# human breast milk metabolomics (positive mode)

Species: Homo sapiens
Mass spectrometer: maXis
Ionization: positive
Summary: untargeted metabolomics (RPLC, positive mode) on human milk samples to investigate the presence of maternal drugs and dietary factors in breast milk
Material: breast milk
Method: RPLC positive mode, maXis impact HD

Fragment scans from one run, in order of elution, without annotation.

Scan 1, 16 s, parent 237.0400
mz: 84.9596; 88.9537; 114.9551; 142.9505; 178.9723; 180.9697; 198.9403; 200.9383; 216.9529; 234.9626
Abundance: 10000; 1887; 2397; 3137; 2742; 1990; 5664; 2041; 2998; 4604

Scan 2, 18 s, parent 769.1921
mz: 221.0204; 279.0387; 321.0500; 345.1009; 354.1090; 427.0739; 427.1368; 428.1305; 483.1030; 484.1070
Abundance: 1791; 3386; 4773; 1729; 3550; 3137; 3333; 2319; 10000; 3105

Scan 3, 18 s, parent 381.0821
mz: 119.0175; 183.0144; 191.0362; 203.0415; 267.7090; 305.0837; 306.0706; 319.0234; 378.4296; 381.0795
Abundance: 446; 243; 446; 358; 250; 230; 358; 291; 182; 10000

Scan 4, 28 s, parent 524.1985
mz: 119.0509; 123.0442; 136.0764; 137.0801; 147.0461; 165.0554; 166.0571; 182.0818; 183.0847; 330.0563
Abundance: 1356; 2100; 9336; 967; 1583; 9810; 1489; 10000; 1450; 991

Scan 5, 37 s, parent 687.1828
mz: 91.0400; 127.0382; 145.0501; 163.0613; 164.0652; 189.0397; 190.0415; 207.0493; 325.1113; 355.0901
Abundance: 396; 1046; 1200; 2954; 413; 10000; 1200; 950; 444; 629

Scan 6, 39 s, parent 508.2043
mz: 103.0534; 120.0814; 121.0858; 131.0495; 145.0523; 149.0604; 163.0603; 166.0865; 167.0909; 365.1098
Abundance: 1538; 10000; 1334; 1235; 711; 1603; 880; 9551; 1119; 775

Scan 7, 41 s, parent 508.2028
mz: 107.0522; 120.0810; 121.0844; 131.0480; 145.0545; 149.0603; 166.0878; 166.1237; 167.0910; 365.0983
Abundance: 418; 10000; 1938; 405; 688; 933; 8535; 462; 1704; 676

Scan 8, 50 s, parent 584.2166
mz: 142.9487; 185.0451; 293.0460; 321.9311; 330.9817; 365.1056; 365.1478; 366.1125; 481.9760; 482.9540
Abundance: 1075; 1039; 1057; 1003; 1057; 10000; 1147; 2330; 1272; 1147

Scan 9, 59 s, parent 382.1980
mz: 136.0737; 137.0775; 162.0763; 188.0596; 189.0648; 192.0521; 206.0691; 234.0637; 235.1424; 252.0730
Abundance: 7803; 1298; 2095; 2378; 1093; 1376; 1813; 3921; 2083; 10000

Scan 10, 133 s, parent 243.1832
mz: 81.0689; 82.0768; 84.0789; 102.0915; 110.0939; 114.0691; 123.1160; 128.1093; 184.1670; 207.1406
Abundance: 888; 765; 900; 10000; 789; 863; 2590; 1332; 875; 801

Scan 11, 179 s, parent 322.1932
mz: 84.0827; 99.0440; 102.0919; 123.1164; 145.0534; 202.1082; 203.0567; 203.1140; 260.1130; 302.1942
Abundance: 2311; 2410; 10000; 3582; 3103; 7295; 3333; 3020; 4934; 2244

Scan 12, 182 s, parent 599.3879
mz: 123.1198; 184.1703; 202.1077; 216.1228; 285.1824; 298.2019; 302.1941; 385.2669; 459.2733; 599.3919
Abundance: 1426; 9126; 1355; 10000; 2406; 3386; 1461; 2460; 1836; 7788

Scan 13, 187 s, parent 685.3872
mz: 123.1173; 142.9413; 145.0505; 202.1079; 285.1872; 402.2101; 486.2885; 521.1934; 568.3867; 685.3933
Abundance: 2502; 1038; 2048; 10000; 1038; 1522; 1096; 953; 953; 2688

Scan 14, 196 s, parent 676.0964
mz: 129.1026; 173.1338; 189.0878; 199.0724; 201.1224; 217.0828; 258.1434; 259.0930; 387.1998; 629.3272
Abundance: 10000; 8286; 7046; 6426; 8394; 9199; 6753; 6826; 7153; 7739

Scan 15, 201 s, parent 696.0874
mz: 129.1032; 147.1120; 173.1294; 217.0841; 284.1900; 310.1779; 415.1436; 500.2814; 629.3253; 688.3574
Abundance: 4578; 10000; 9204; 6504; 6265; 6025; 6289; 5542; 7061; 6675

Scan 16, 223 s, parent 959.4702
mz: 143.1194; 183.1496; 189.1240; 211.1436; 212.1456; 286.1760; 287.1797; 858.4030; 858.9028; 859.4116
Abundance: 663; 3083; 961; 3896; 616; 10000; 1592; 577; 692; 517

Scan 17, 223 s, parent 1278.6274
mz: 286.1769; 288.1758; 385.1953; 587.0723; 657.3550; 1012.6683; 1014.5542; 1159.9100; 1246.8446; 1278.6212
Abundance: 4785; 2408; 2254; 2500; 2067; 2469; 2254; 3828; 2191; 10000

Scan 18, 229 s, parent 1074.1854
mz: 183.1500; 184.1554; 189.1249; 211.1449; 286.1762; 287.1786; 288.1805; 373.2425; 940.7725; 979.7813
Abundance: 4280; 647; 804; 2064; 10000; 2159; 759; 647; 742; 681

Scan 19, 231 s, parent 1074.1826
mz: 86.0977; 129.0689; 183.1505; 189.1242; 211.1443; 270.1440; 286.1766; 287.1787; 912.7187; 979.1839
Abundance: 1214; 1129; 2072; 1543; 4172; 1115; 10000; 3958; 1129; 1157

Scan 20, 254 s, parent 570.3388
mz: 104.1085; 125.0009; 174.1167; 184.0743; 202.1072; 228.1169; 332.7888; 333.0591; 385.0553; 535.3224
Abundance: 2449; 2786; 958; 10000; 1412; 958; 1270; 1542; 1321; 1917

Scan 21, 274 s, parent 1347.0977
mz: 197.1335; 268.1673; 325.1889; 396.2222; 397.2361; 509.3105; 510.3186; 784.9377; 792.5019; 862.4706
Abundance: 5303; 3923; 10000; 7627; 3513; 5864; 3491; 3835; 4094; 3665

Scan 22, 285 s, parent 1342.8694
mz: 183.1507; 226.1186; 233.1289; 244.1661; 318.1449; 340.1611; 367.2336; 410.2382; 566.3279; 584.3071
Abundance: 6621; 10000; 6470; 6841; 9351; 6289; 6357; 9077; 6567; 6592

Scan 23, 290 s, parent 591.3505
mz: 91.0640; 117.0712; 147.0512; 184.0744; 191.0870; 233.1326; 234.1382; 278.1903; 279.1936; 303.1147
Abundance: 1011; 856; 555; 617; 1459; 3643; 826; 10000; 1859; 540

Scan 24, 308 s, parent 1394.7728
mz: 169.0984; 226.1175; 244.1644; 268.1676; 437.2167; 592.3052; 592.8027; 736.3536; 1183.6029; 1379.7393
Abundance: 6553; 9731; 5269; 7915; 8032; 6216; 6699; 5317; 6382; 10000

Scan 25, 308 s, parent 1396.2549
mz: 183.1492; 226.1190; 244.1655; 367.2308; 592.2985; 636.2980; 690.3688; 736.3618; 1379.7156; 1380.7289
Abundance: 5654; 10000; 4058; 4832; 5073; 4927; 5679; 4590; 5869; 4951

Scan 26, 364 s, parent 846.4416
mz: 119.0859; 120.0881; 129.0544; 135.0813; 147.0650; 281.1383; 415.2111; 416.2163; 437.1938; 438.1910
Abundance: 10000; 836; 745; 2510; 1019; 2003; 4160; 1194; 2200; 942

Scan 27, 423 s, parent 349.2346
mz: 81.0355; 107.0471; 162.1380; 189.1586; 194.1117; 209.1164; 218.8982; 247.1197; 308.2650; 349.2341
Abundance: 942; 1044; 913; 971; 884; 1362; 884; 1058; 1130; 10000

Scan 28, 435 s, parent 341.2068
mz: 107.0837; 142.9997; 157.0139; 174.9916; 176.9890; 189.0068; 191.0064; 257.1436; 275.1519; 341.2076
Abundance: 1335; 1588; 1283; 1346; 1525; 1840; 2040; 2188; 2418; 10000

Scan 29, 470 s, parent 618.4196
mz: 121.0645; 133.0912; 165.0913; 177.1098; 191.1088; 247.2034; 291.2292; 524.7839; 540.0018; 618.4111
Abundance: 6143; 5879; 7896; 7017; 6489; 7456; 9648; 6753; 10000; 7017

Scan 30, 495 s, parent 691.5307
mz: 101.0400; 178.0972; 197.0421; 226.9531; 239.2367; 379.2677; 405.2147; 453.2971; 479.2483; 691.5293
Abundance: 371; 295; 283; 391; 394; 632; 433; 329; 479; 10000
